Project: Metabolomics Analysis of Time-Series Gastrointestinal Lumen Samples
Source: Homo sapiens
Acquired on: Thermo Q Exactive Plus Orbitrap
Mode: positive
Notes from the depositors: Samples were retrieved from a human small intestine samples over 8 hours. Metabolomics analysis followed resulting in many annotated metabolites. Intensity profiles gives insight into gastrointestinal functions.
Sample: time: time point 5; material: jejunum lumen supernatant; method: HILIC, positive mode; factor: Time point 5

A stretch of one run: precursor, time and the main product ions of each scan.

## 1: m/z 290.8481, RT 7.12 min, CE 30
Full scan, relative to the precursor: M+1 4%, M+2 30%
(122.9249,100)
(206.8866,9)

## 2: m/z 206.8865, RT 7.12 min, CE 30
(122.9248,100)

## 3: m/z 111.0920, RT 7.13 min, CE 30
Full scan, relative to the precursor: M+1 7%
(70.0654,22)
(111.0920,100)

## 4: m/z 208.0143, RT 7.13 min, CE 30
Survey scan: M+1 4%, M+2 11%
(149.0600,28)
(172.1934,6)
(196.9906,45)
(208.0146,100)

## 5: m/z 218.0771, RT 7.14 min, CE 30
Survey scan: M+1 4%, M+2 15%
(57.0704,3)
(68.9567,3)
(95.0493,3)
(144.0000,5)
(145.0010,4)
(162.0254,3)
(218.0769,100)

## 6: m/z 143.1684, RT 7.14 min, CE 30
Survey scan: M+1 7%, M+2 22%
(72.0810,24)
(95.0493,30)
(97.9417,16)
(100.1126,100)
(143.1680,21)

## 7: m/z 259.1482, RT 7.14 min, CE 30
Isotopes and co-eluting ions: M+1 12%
(67.1552,79)
(79.1237,75)
(202.5812,100)
(248.3327,96)

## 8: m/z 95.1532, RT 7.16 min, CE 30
(53.0389,100)
(67.0546,90)
(82.9781,79)

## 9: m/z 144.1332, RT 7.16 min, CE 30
(58.0655,100)
(84.0810,93)
(102.0552,15)
(144.1298,19)

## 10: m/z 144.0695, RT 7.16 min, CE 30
(58.0655,97)
(84.0810,100)
(98.0963,11)
(102.0554,14)
(144.0672,13)

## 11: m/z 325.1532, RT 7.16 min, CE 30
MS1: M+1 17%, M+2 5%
(182.0583,100)

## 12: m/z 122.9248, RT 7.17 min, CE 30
(59.2103,97)
(62.4485,97)
(73.3715,100)
(82.0648,96)

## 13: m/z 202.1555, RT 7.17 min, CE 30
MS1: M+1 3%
(144.1023,100)

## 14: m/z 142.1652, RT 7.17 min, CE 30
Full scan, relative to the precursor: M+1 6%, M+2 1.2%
(96.1594,100)

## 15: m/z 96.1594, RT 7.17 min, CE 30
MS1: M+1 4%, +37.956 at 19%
(58.9280,15)
(79.0545,23)
(80.0496,20)
(81.0575,100)

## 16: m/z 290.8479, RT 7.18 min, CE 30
(122.9248,100)
(206.8866,10)

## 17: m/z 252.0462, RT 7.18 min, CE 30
(75.1534,60)
(200.2041,100)
(249.8436,65)

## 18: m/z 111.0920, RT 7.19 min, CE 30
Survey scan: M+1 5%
(70.0653,22)
(111.0919,100)

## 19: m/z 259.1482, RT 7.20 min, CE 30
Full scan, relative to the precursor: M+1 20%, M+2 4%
(75.5165,56)
(90.6693,45)
(97.5240,48)
(120.8176,45)
(122.9253,100)
(178.5224,61)

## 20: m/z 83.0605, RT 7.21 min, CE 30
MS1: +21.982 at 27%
(56.0498,1)
(83.0606,100)

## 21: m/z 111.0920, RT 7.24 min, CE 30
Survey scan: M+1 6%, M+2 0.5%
(70.0654,22)
(111.0920,100)

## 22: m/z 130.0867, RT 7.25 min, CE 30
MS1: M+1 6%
(84.0810,100)
(130.0867,44)

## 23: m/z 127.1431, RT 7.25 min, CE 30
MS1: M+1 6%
(66.1156,7)
(68.1297,19)
(127.1431,100)

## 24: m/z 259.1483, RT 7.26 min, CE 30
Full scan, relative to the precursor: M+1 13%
(50.2607,51)
(62.5380,60)
(89.2166,65)
(95.8461,73)
(112.1921,62)
(114.6004,65)
(122.9246,100)
(148.1791,60)
(168.3532,70)
(168.6736,65)
(207.4045,76)

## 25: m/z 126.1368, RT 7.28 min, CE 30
(84.9601,1)
(88.0252,1)
(126.1368,100)

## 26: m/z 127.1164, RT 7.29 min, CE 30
(127.1214,1)
(127.1431,100)
(127.1663,1)
(127.1701,1)

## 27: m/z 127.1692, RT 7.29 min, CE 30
(66.1156,39)
(68.1297,100)
(127.1659,7)

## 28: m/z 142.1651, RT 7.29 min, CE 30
(66.9014,21)
(86.0964,100)
(96.0524,89)
(106.0489,25)

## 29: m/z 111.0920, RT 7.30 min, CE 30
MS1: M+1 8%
(70.0653,22)
(111.0919,100)

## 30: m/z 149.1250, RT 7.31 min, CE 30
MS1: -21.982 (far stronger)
(60.9160,3)
(121.0286,4)
(122.1390,7)
(149.1252,100)

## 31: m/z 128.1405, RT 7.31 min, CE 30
(66.1156,28)
(67.1190,38)
(68.1297,83)
(69.1330,100)

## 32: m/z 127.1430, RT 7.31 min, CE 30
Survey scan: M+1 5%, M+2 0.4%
(66.1156,7)
(68.1297,19)
(127.1431,100)

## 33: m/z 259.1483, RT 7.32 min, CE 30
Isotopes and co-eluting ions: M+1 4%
(56.6502,20)
(57.9720,25)
(72.1704,23)
(80.7291,24)
(162.4395,24)
(197.9608,100)
(238.4459,26)

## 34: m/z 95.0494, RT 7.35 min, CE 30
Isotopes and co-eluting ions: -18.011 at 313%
(63.1803,8)
(95.0496,100)

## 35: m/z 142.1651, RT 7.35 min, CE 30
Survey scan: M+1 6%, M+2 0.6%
(78.1266,4)
(96.1594,100)

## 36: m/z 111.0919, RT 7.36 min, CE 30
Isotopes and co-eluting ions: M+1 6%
(70.0654,22)
(111.0920,100)

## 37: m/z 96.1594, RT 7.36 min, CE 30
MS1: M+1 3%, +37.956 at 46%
(62.0889,24)
(79.0543,55)
(80.0496,26)
(81.0575,100)

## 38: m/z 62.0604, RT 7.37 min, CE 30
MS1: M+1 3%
(62.0604,100)

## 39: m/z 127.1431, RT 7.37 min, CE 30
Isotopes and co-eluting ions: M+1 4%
(66.1156,6)
(68.1297,17)
(127.1431,100)

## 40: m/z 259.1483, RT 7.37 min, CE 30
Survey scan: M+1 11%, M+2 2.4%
(52.5331,73)
(91.3481,97)
(92.0144,84)
(105.3110,83)
(151.1178,100)
(217.3773,98)
(219.9180,94)

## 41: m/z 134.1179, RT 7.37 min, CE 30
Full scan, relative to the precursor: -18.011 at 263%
(72.0809,100)

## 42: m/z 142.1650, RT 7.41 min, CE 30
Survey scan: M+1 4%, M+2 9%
(86.0966,100)
(96.0525,62)
(112.0253,25)
(113.9645,55)

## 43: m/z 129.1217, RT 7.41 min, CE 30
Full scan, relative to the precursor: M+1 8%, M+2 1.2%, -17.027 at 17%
(68.0497,3)
(100.0952,5)
(112.0952,100)
(129.1217,36)

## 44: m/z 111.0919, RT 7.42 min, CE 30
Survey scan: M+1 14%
(70.0654,22)
(111.0920,100)

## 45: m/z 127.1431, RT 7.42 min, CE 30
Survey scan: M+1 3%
(81.0699,1)
(98.1055,1)
(127.1430,100)

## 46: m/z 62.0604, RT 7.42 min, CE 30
(54.0867,4)
(62.0604,100)

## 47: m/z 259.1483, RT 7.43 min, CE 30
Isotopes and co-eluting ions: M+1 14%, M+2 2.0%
(99.6455,66)
(102.4298,69)
(184.4738,69)
(200.3811,100)

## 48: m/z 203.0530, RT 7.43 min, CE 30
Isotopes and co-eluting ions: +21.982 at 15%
(51.6941,1)
(75.3966,1)
(82.5869,1)
(88.9160,1)
(203.0531,100)

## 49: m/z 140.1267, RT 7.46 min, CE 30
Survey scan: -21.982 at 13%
(63.0367,4)
(74.0967,5)
(99.1002,6)
(116.9725,8)
(140.1272,100)

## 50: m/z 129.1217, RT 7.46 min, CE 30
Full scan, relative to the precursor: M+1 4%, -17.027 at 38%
(100.0951,3)
(112.0951,100)
(129.1217,31)

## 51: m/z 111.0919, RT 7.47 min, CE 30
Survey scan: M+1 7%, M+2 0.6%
(70.0653,22)
(111.0919,100)

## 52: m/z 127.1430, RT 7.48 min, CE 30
(54.6360,1)
(66.1156,7)
(68.1296,17)
(122.7414,1)
(127.1431,100)

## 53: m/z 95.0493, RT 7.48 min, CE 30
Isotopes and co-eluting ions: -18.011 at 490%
(80.6130,8)
(95.0496,100)

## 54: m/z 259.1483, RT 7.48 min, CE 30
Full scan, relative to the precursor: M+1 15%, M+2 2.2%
(50.7052,65)
(122.9123,92)
(150.8881,70)
(200.3854,100)
(244.3567,79)

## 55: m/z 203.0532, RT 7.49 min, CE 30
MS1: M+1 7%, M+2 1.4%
(203.0531,100)

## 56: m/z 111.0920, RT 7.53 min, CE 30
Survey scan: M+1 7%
(70.0653,22)
(111.0919,100)

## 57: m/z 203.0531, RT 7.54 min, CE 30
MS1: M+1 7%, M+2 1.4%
(203.0066,1)
(203.0532,100)
(203.0967,1)

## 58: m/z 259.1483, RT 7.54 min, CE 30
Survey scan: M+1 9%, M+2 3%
(50.3493,92)
(50.7075,80)
(52.6908,83)
(64.4639,95)
(72.2994,91)
(79.7812,100)
(86.7413,88)
(96.7057,93)
(110.3385,86)
(125.1550,96)
(256.1244,99)

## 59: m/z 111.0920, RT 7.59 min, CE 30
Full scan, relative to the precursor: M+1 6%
(70.0654,21)
(111.0920,100)

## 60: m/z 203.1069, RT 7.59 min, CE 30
(203.0072,1)
(203.0532,100)
(203.1119,1)

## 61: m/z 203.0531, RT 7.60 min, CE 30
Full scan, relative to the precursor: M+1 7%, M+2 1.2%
(203.0532,100)
(203.0991,1)

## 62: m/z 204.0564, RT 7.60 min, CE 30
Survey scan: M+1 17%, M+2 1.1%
(51.0121,1)
(51.0148,1)
(204.0566,100)

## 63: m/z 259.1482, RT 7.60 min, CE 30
(107.0509,74)
(201.2391,99)
(241.0708,100)
